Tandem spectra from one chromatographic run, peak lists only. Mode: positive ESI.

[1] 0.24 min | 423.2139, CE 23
59.9018	9
70.9712	8
407.9412	9
423.2148	100

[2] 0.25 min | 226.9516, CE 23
52.6050	94
57.8564	83
84.2183	86
86.5536	100
91.9467	96

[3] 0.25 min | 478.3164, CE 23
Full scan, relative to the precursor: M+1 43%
53.8932	56
78.9846	57
202.0658	100
296.1264	56
314.9285	66
446.0594	59
468.3169	61

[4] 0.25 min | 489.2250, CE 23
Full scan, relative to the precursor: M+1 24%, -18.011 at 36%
53.9199	7
103.8859	7
143.8229	8
158.1492	8
219.8824	8
274.1538	7
489.2252	100

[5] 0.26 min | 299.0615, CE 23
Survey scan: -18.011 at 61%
50.0708	64
54.0650	70
57.9240	67
81.8772	77
157.8594	68
192.0602	77
225.1276	88
299.0615	100

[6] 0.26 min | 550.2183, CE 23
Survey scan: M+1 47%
81.9467	84
142.9534	79
162.8540	86
512.6663	100

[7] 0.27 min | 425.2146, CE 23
72.9671	32
73.0692	35
82.0659	34
106.9513	32
122.9872	36
197.8656	33
425.2171	100

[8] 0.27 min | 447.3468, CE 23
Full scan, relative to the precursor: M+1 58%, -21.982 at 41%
51.6806	78
52.8105	75
63.8716	93
67.1310	83
87.3431	100
90.4466	96
177.6770	78
182.3764	81
238.7957	89
337.1738	88

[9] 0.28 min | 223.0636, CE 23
51.0707	15
51.9391	14
207.0330	22
223.0636	100

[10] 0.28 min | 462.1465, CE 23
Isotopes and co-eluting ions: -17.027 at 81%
63.7534	86
66.7681	75
69.2358	81
82.2984	80
112.2237	78
120.5854	88
146.6889	78
172.9549	81
264.9503	100

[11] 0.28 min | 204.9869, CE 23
60.9719	10
204.9871	100

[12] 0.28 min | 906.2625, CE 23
98.0438	33
154.0971	44
160.8062	33
355.0699	100
429.0904	73
450.5198	33
453.6706	34

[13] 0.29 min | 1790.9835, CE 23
182.6867	77
395.5362	78
411.5435	85
725.5807	85
760.1368	78
765.2999	84
784.1544	82
1276.4125	86
1784.7159	100

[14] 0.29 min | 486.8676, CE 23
56.3994	79
94.5875	79
110.2073	83
205.0605	84
205.4265	98
321.4424	100
446.6816	88

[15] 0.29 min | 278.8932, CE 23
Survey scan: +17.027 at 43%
75.0763	87
145.9663	97
210.0748	100

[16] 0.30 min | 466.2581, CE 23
77.0228	100
146.9376	98
196.1641	100
423.8540	99

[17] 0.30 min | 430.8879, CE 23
59.0630	27
147.9236	38
186.0643	30
211.1071	33
360.0299	47
361.0266	100
380.3784	34
426.1558	32

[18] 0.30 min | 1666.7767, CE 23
203.6659	83
231.4856	92
244.6367	100
329.0194	93
348.0675	93
391.9972	100
834.4957	95
962.7853	97

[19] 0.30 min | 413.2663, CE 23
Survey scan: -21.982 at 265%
119.9325	16
149.8766	16
221.9029	15
306.0532	17
404.4294	19
413.2651	100

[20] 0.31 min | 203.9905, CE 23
86.8749	20
142.8986	17
177.1321	20
203.9905	100

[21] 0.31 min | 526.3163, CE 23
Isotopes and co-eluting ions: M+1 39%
69.9585	77
71.0891	85
158.9498	81
179.2111	87
219.9794	75
251.2253	84
340.2668	100
356.0678	80
366.0508	77
391.7581	77
491.6711	86

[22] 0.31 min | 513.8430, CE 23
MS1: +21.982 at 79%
61.2860	85
77.8482	89
80.2798	81
117.7040	95
149.7513	85
158.5685	92
215.4560	100
243.6174	88
456.6668	89

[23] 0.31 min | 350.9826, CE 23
90.9766	100
231.2033	43
282.9041	58
318.0417	40

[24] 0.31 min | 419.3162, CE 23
57.0175	85
64.0300	84
70.8859	76
133.0801	78
268.0264	79
282.8904	76
314.7942	89
317.7859	100
397.4791	90

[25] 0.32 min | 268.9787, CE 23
54.3066	83
57.0304	88
87.5139	96
111.7970	100
129.5142	98
194.8910	94
261.2387	80

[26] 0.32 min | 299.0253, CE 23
50.8162	85
58.4683	82
60.4981	83
62.8233	95
70.8758	90
78.5368	86
79.1053	95
162.6611	92
295.4616	100

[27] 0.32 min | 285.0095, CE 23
122.1047	83
123.0249	100

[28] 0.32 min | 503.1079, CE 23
117.8605	20
167.0557	22
228.1312	19
238.7258	22
281.0508	31
299.0625	100
359.0281	26
415.0364	61

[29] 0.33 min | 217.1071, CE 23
60.8887	25
155.0702	56
177.2241	22
217.1064	100

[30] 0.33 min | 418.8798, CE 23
96.9051	100
119.8976	84
236.2692	87
259.0341	83
268.2711	95

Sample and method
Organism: Homo sapiens
MS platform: Thermo Orbitrap Exploris 240
Preparation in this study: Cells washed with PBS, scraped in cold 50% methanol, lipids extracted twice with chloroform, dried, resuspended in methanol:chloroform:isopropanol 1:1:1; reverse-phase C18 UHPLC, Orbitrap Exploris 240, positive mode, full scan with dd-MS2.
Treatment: mock infection
Material: cultured fibroblast cells
Strain: HFF-hTERT fibroblasts
Time: 72 hours post infection
Sample: infection status: Uninfected
Title: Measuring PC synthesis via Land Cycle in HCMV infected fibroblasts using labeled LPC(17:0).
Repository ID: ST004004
